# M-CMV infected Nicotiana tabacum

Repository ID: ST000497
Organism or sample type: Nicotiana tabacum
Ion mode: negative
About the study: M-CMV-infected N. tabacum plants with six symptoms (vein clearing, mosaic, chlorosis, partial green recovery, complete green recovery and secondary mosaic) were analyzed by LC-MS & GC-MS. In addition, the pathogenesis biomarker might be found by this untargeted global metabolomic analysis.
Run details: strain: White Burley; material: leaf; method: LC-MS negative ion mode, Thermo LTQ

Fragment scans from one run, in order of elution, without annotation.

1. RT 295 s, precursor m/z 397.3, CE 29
major (> 33 %): 142.9 161.0 178.9 | moderate (8–33 %): 118.9 130.8 148.8 160.4 | minor (≤ 8 %): 113.0 124.9 158.9 379.4

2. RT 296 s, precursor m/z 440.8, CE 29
major (> 33 %): 205.0 222.7 327.4 335.0 337.0 339.4 340.1 342.1 348.3 379.1 383.1 393.3 397.4 401.0 404.3 408.6 409.5 412.3 418.2 422.1 423.2 440.9

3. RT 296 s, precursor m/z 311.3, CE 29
major (> 33 %): 193.0 293.1 | moderate (8–33 %): 139.1 171.0 172.0 211.1 292.1 294.2 | minor (≤ 8 %): 194.2 201.0 202.1 209.0 212.1 249.3 274.3 275.2 291.5

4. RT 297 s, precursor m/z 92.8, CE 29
major (> 33 %): 92.8 | minor (≤ 8 %): 59.9 72.9

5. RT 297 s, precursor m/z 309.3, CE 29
major (> 33 %): 171.0 291.1 | moderate (8–33 %): 197.1 201.1 247.2 265.1 273.1 280.3 281.2 292.2 | minor (≤ 8 %): 137.0 193.0 226.9 263.1 274.3 279.5 282.2 290.1

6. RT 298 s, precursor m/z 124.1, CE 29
major (> 33 %): 123.9 | moderate (8–33 %): 61.5 79.6 90.8 97.0 | minor (≤ 8 %): 59.7 77.1 104.9

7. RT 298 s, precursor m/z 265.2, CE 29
major (> 33 %): 247.1 | moderate (8–33 %): 143.0 | minor (≤ 8 %): 96.9 149.0 156.9 203.2 248.2

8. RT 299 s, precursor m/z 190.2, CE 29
major (> 33 %): 190.1 | minor (≤ 8 %): 189.3

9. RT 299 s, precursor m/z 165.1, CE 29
major (> 33 %): 137.0 146.9 148.9 | moderate (8–33 %): 73.8 74.9 92.9 100.9 101.7 120.8 133.0 136.0 147.9 165.0 | minor (≤ 8 %): 75.9 86.8 99.8 102.9 118.1 132.0 134.1 135.0 146.3

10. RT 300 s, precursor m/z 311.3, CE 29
major (> 33 %): 293.2 | moderate (8–33 %): 139.0 170.9 211.0 294.2 | minor (≤ 8 %): 172.0 193.0 275.2

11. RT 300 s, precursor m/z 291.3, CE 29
major (> 33 %): 165.0 273.2 | moderate (8–33 %): 247.1 274.2 | minor (≤ 8 %): 166.0 248.2

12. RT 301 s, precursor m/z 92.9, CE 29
major (> 33 %): 92.8 | moderate (8–33 %): 91.8

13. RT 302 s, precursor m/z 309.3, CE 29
major (> 33 %): 291.1 | moderate (8–33 %): 155.1 171.0 193.1 292.1 | minor (≤ 8 %): 115.0 137.1 209.0 263.2 265.3

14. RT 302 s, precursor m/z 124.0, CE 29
major (> 33 %): 124.0 | moderate (8–33 %): 59.7 61.8 79.7 90.7 104.9 | minor (≤ 8 %): 81.0 92.9

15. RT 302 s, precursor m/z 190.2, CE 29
major (> 33 %): 190.1 | minor (≤ 8 %): 144.8 162.8 173.1 176.0

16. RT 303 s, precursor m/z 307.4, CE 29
major (> 33 %): 261.1 | moderate (8–33 %): 140.9 154.9 201.0 259.2 262.2 | minor (≤ 8 %): 111.0 120.8 122.8 126.9 137.0 139.1 156.0 164.9 183.0 202.1 217.2 243.2 245.1 263.2 289.1 305.1

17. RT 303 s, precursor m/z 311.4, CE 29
major (> 33 %): 170.9 201.0 275.0 293.3 | moderate (8–33 %): 183.1 185.1 276.3 292.5 294.2 | minor (≤ 8 %): 139.1 155.0 172.0 187.1 188.1 197.0 202.1 210.2 211.1 231.3 246.2 264.3 291.7

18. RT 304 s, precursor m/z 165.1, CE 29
major (> 33 %): 136.9 146.8 148.8 | moderate (8–33 %): 73.8 74.9 92.7 100.9 101.9 102.9 120.9 132.8 133.9 136.0 147.9 164.9 | minor (≤ 8 %): 59.8 60.9 75.8 86.9 117.9 121.9 131.8

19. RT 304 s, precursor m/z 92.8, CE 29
major (> 33 %): 92.7 | minor (≤ 8 %): 60.9 73.0

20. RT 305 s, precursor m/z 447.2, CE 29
major (> 33 %): 447.2 | moderate (8–33 %): 148.8 417.1 | minor (≤ 8 %): 152.9 158.8 179.0 240.9 267.0 313.3 314.2 325.4 347.2 348.2 359.2 367.3 418.1 428.2 431.6 432.2 433.2

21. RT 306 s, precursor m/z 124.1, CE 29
major (> 33 %): 123.8 | moderate (8–33 %): 61.8 79.8 90.8 | minor (≤ 8 %): 59.8 79.2 80.8 85.9 91.9 96.9 104.3 104.9 107.1

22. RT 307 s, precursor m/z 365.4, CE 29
major (> 33 %): 347.2 | moderate (8–33 %): 348.3 | minor (≤ 8 %): 321.1

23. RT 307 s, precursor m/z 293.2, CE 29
major (> 33 %): 275.2 | moderate (8–33 %): 171.0 185.2 | minor (≤ 8 %): 186.1 197.0 211.0 221.3 235.1 236.0 249.3 274.2

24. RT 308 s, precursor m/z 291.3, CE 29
major (> 33 %): 185.0 273.2 | moderate (8–33 %): 171.0 196.9 247.1 274.2 | minor (≤ 8 %): 125.0 127.1 141.1 147.1 186.1 193.1 198.9 209.1 213.1 223.1 245.2 248.2 275.1 289.2

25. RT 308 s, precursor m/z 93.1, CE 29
major (> 33 %): 92.7 | moderate (8–33 %): 91.9

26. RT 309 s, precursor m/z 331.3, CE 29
major (> 33 %): 313.3 | moderate (8–33 %): 314.3 331.3

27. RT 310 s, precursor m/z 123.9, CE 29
major (> 33 %): 123.7 | moderate (8–33 %): 61.6 79.6 90.7 | minor (≤ 8 %): 59.0 59.8 94.0 96.8 104.8 108.9

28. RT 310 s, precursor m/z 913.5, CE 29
major (> 33 %): 379.0 397.2 635.3 653.2 657.2 675.3 891.8 | moderate (8–33 %): 277.2 305.1 | minor (≤ 8 %): 255.1 287.1 301.0 360.9 415.3 565.3 682.4

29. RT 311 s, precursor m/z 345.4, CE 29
major (> 33 %): 313.2 | moderate (8–33 %): 314.2 331.3 | minor (≤ 8 %): 327.4 332.3

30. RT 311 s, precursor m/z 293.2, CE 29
major (> 33 %): 112.8 236.1 249.2 275.2 | moderate (8–33 %): 140.9 167.1 171.1 179.0 185.1 221.2 235.2 248.2 250.2 | minor (≤ 8 %): 155.0 165.0 177.0 193.2 195.0 220.3 231.2 247.1 276.2

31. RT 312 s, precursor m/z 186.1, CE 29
major (> 33 %): 123.8 124.9 146.9 148.0 165.8 166.9 168.0 | moderate (8–33 %): 90.7 92.0 92.8 115.9 117.0 121.9 122.9 135.9 140.3 141.1 146.1 149.0 153.9 154.9 186.0

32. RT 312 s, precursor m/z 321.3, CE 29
major (> 33 %): 303.2 | moderate (8–33 %): 277.2 | minor (≤ 8 %): 96.9 149.0 165.1 207.0 263.3 285.3

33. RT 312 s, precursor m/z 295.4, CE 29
major (> 33 %): 171.1 277.2 | moderate (8–33 %): 195.0 278.2 | minor (≤ 8 %): 172.0 179.1 185.1 186.1 251.2

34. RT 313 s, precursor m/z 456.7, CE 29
major (> 33 %): 295.2 393.2 412.5 413.4 437.2 | moderate (8–33 %): 251.0 271.5 307.1 308.7 313.3 325.2 358.4 381.5 395.3 411.3 417.0 418.8 420.5 421.6 438.8 439.5 440.6

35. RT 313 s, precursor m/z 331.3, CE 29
major (> 33 %): 313.2 | moderate (8–33 %): 314.2 331.3

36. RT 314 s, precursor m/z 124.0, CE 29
major (> 33 %): 123.8 | moderate (8–33 %): 61.8 79.7 90.6 | minor (≤ 8 %): 96.9 104.7

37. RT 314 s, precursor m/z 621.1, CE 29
major (> 33 %): 537.0 | moderate (8–33 %): 551.1 579.1 | minor (≤ 8 %): 453.2 477.0 519.0 533.1 561.1

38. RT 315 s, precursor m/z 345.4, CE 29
major (> 33 %): 313.2 | moderate (8–33 %): 314.2 331.2 | minor (≤ 8 %): 327.4 332.3

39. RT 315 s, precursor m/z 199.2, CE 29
major (> 33 %): 199.1 | minor (≤ 8 %): 180.9

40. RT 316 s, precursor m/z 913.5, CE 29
major (> 33 %): 379.2 397.1 635.2 653.3 657.2 | moderate (8–33 %): 277.3 675.4 | minor (≤ 8 %): 255.3 287.1 301.0 305.1 361.2 415.3 543.4 565.4 709.5

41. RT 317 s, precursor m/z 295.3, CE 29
major (> 33 %): 155.0 170.9 251.1 277.1 | moderate (8–33 %): 125.0 139.0 141.0 151.0 185.0 252.1 278.3 | minor (≤ 8 %): 137.0 153.0 156.0 172.1 197.1 235.2 237.1 259.2 267.2 276.3 295.3

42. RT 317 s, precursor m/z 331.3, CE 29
major (> 33 %): 313.3 | moderate (8–33 %): 314.2 331.3

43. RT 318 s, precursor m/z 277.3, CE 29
major (> 33 %): 233.1 | moderate (8–33 %): 234.1 | minor (≤ 8 %): 192.0

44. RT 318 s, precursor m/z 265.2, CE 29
major (> 33 %): 96.6 | minor (≤ 8 %): 265.1

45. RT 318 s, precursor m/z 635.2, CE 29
major (> 33 %): 551.1 | minor (≤ 8 %): 467.2 491.2 533.2 575.0 593.2

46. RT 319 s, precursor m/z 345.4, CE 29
major (> 33 %): 313.3 | moderate (8–33 %): 314.2 331.3 | minor (≤ 8 %): 327.4 332.3

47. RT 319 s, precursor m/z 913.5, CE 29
major (> 33 %): 379.2 397.2 635.2 653.3 657.2 | moderate (8–33 %): 277.3 675.2 | minor (≤ 8 %): 255.3 287.1 301.1 305.1 361.1 415.4 543.5 565.4 765.6 766.8

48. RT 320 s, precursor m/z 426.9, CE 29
major (> 33 %): 213.1

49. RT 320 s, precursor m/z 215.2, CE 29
major (> 33 %): 215.0 | minor (≤ 8 %): 196.0

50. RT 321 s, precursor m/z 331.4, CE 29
major (> 33 %): 313.2 | moderate (8–33 %): 314.2 331.3

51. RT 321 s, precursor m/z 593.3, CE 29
major (> 33 %): 314.9 509.2 551.1 | moderate (8–33 %): 223.0 241.1 277.1 | minor (≤ 8 %): 316.1 333.2 413.3 467.2 490.8 533.0

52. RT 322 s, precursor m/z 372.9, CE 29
major (> 33 %): 311.1 341.3 | moderate (8–33 %): 354.3 359.2 372.5 | minor (≤ 8 %): 283.1 329.5 331.4 355.3 356.1

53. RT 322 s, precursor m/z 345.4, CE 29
major (> 33 %): 313.3 | moderate (8–33 %): 314.2 331.3 | minor (≤ 8 %): 327.3 332.3

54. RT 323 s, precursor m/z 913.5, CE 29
major (> 33 %): 379.2 397.1 635.2 657.2 | moderate (8–33 %): 277.2 415.2 653.3 675.4 | minor (≤ 8 %): 255.2 287.1 301.1 305.1 361.3 543.5 565.4

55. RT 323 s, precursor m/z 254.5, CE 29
major (> 33 %): 254.3 | moderate (8–33 %): 234.3 | minor (≤ 8 %): 233.5 235.4

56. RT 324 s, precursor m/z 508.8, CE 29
major (> 33 %): 252.4 253.3 254.3 277.3 278.2 279.3 | moderate (8–33 %): 154.8 280.3 417.5 419.5 439.5 489.5 491.4 | minor (≤ 8 %): 153.0 227.0 228.5 412.8 415.8 418.6 465.7 475.2 490.5

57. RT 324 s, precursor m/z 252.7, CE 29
major (> 33 %): 233.5 252.3 | moderate (8–33 %): 234.4 | minor (≤ 8 %): 209.1 210.3 231.6 232.2 239.4

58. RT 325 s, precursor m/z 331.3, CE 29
major (> 33 %): 313.3 | moderate (8–33 %): 314.3 331.4

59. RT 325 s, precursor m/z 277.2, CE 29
major (> 33 %): 233.2 | moderate (8–33 %): 259.1 275.2 | minor (≤ 8 %): 179.0 234.3 257.2 260.2

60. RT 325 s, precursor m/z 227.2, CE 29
major (> 33 %): 227.1 | minor (≤ 8 %): 179.0 181.1 182.1 183.0 198.2 208.2 209.1 210.3 211.2
